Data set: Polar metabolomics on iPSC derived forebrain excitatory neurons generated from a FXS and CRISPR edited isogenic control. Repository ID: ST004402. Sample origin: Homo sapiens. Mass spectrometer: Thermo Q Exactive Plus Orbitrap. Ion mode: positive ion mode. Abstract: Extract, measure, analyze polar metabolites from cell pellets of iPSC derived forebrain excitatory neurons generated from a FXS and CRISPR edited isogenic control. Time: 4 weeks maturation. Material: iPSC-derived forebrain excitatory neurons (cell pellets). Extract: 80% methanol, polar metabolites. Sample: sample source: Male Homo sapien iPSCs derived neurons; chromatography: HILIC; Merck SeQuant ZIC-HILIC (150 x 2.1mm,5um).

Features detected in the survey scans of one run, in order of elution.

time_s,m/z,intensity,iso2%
771,484.976,1.9e4,-
773,714.474,6.6e4,-
773,289.053,2.7e4,-
773,261.121,2.4e4,-
773,203.107,2.4e4,-
773,149.071,2.3e4,-
773,155.982,1.7e4,-
774,714.642,8.6e4,-
774,105.074,2.8e4,-
774,286.237,2.4e4,-
774,183.168,2.4e4,-
774,142.052,2.2e4,-
776,260.011,2.1e4,-
777,179.154,3.9e4,-
777,379.915,3.8e4,-
777,113.060,2.7e4,-
777,244.896,2.5e4,-
777,118.069,2.4e4,-
777,143.048,2.3e4,-
779,714.557,5.6e4,-
779,357.934,4.5e4,-
779,74.118,2.0e4,-
780,200.201,3.3e4,-
780,221.186,3.2e4,-
780,123.081,3.0e4,-
780,277.967,2.2e4,-
782,262.907,1.7e5,-
782,714.725,1.1e5,-
782,297.916,7.7e4,-
782,300.891,6.0e4,-
782,714.390,3.7e4,-
782,147.984,3.6e4,-
782,322.873,3.5e4,-
782,144.927,3.3e4,-
782,373.911,3.1e4,-
782,129.070,2.2e4,-
782,203.184,2.0e4,-
782,135.077,1.9e4,-
782,134.081,1.9e4,-
783,222.112,3.4e4,-
783,228.171,2.8e4,-
783,215.094,2.6e4,-
783,97.065,2.5e4,-
783,358.233,2.5e4,-
783,285.200,2.2e4,-
783,167.107,1.8e4,-
785,382.865,4.8e4,-
785,259.957,3.9e4,-
785,458.847,2.9e4,-
785,105.954,2.8e4,-
785,194.137,2.1e4,-
785,220.169,2.0e4,-
786,281.939,5.5e4,-
786,284.889,4.3e4,-
786,293.945,2.4e4,-
787,175.097,2.5e4,-
789,100.112,3.8e5,-
789,354.866,3.4e4,-
789,165.068,2.7e4,-
789,197.129,2.4e4,-
789,160.116,2.1e4,-
790,70.066,2.6e5,-
790,714.808,6.2e4,-
790,195.968,3.2e4,-
790,232.169,2.9e4,-
790,322.965,2.2e4,-
792,175.111,1.0e5,-
792,175.108,3.2e4,-
792,380.858,2.8e4,-
793,130.098,2.4e5,-
793,213.123,3.0e4,-
793,201.123,2.6e4,-
793,159.100,2.4e4,-
795,197.101,2.3e5,-
795,219.109,1.3e5,-
795,317.059,5.7e4,-
795,316.961,3.8e4,-
795,129.139,3.4e4,-
795,75.103,2.7e4,-
795,254.092,2.7e4,-
795,117.960,2.4e4,-
795,212.164,2.3e4,-
795,240.171,2.1e4,-
795,317.047,1.9e4,-
796,95.061,3.8e5,-
796,176.116,2.7e5,-
796,158.092,2.3e5,-
796,386.206,1.1e5,-
796,242.175,2.9e4,-
796,190.134,2.4e4,-
796,100.025,2.4e4,-
796,295.078,2.0e4,-
798,74.095,9.8e4,-
798,235.913,4.0e4,-
798,120.056,3.3e4,-
798,128.143,2.6e4,-
798,133.105,2.6e4,-
798,134.081,2.5e4,-
799,70.066,2.9e5,-
799,175.127,1.2e5,-
799,118.091,6.4e4,-
799,219.083,5.3e4,-
799,233.915,4.4e4,-
799,118.092,2.6e4,-
799,250.093,2.5e4,-
799,179.090,2.4e4,-
799,96.056,2.1e4,-
799,173.129,1.7e4,-
800,124.041,1.1e5,-
800,157.108,4.7e4,-
800,286.237,2.7e4,-
802,354.035,4.5e4,-
802,149.082,3.6e4,-
802,171.138,3.1e4,-
802,175.131,2.9e4,-
802,107.061,2.7e4,-
802,219.983,2.7e4,-
802,140.021,2.5e4,-
802,117.139,2.2e4,-
803,203.184,2.6e4,-
803,135.076,2.4e4,-
803,260.011,2.3e4,-
805,120.091,3.8e4,-
805,376.848,3.2e4,-
805,115.054,2.7e4,-
805,186.149,2.4e4,-
805,275.175,2.3e4,-
805,153.066,2.2e4,-
805,167.107,2.1e4,-
805,184.133,1.9e4,-
805,225.196,1.9e4,-
805,285.181,1.9e4,-
806,163.098,3.1e4,-
806,165.068,2.9e4,-
808,70.066,2.7e5,-
808,103.956,5.2e4,-
808,529.986,4.1e4,-
808,236.995,3.1e4,-
808,238.180,2.6e4,-
808,153.091,2.1e4,-
808,150.103,1.6e4,-
809,237.955,3.4e4,-
809,192.102,2.6e4,-
809,212.081,1.7e4,-
811,96.081,2.5e5,-
811,145.985,7.7e4,-
811,118.082,6.0e4,-
811,84.056,2.6e4,-
811,137.059,2.5e4,-
811,223.119,2.3e4,-
812,112.087,4.7e5,-
812,95.061,4.0e5,-
812,126.103,2.8e4,-
812,326.280,2.7e4,-
812,285.200,2.4e4,-
812,251.070,2.3e4,-
812,235.080,2.3e4,-
812,130.032,2.1e4,-
814,100.112,4.1e5,-
814,195.968,2.0e4,-
815,303.921,5.9e4,-
815,229.166,3.5e4,-
815,164.107,3.1e4,-
815,160.116,3.1e4,-
815,324.217,2.7e4,-
815,299.949,2.7e4,-
816,121.076,3.3e4,-
816,149.071,2.5e4,-
816,183.102,2.2e4,-
818,170.092,2.7e4,-
818,200.201,2.4e4,-
819,96.081,2.4e5,-
819,110.072,2.3e5,-
819,138.103,2.7e4,-
821,86.097,3.6e5,-
821,149.082,3.8e4,-
821,237.196,3.1e4,-
821,293.945,2.2e4,-
821,187.108,1.9e4,-
822,261.121,2.5e4,-
822,133.105,2.3e4,-
822,160.133,2.2e4,-
824,373.321,2.9e4,-
824,131.082,2.9e4,-
824,238.144,2.6e4,-
824,229.235,2.4e4,-
824,180.904,2.2e4,-
824,373.911,2.1e4,-
824,140.070,2.1e4,-
824,242.999,2.1e4,-
825,83.061,2.6e5,-
825,184.170,2.1e4,-
825,179.118,1.9e4,-
825,269.247,1.9e4,-
825,183.169,1.8e4,-
825,185.128,1.8e4,-
827,100.112,3.9e5,-
827,120.091,4.0e4,-
828,86.097,3.5e5,-
828,171.157,2.5e4,-
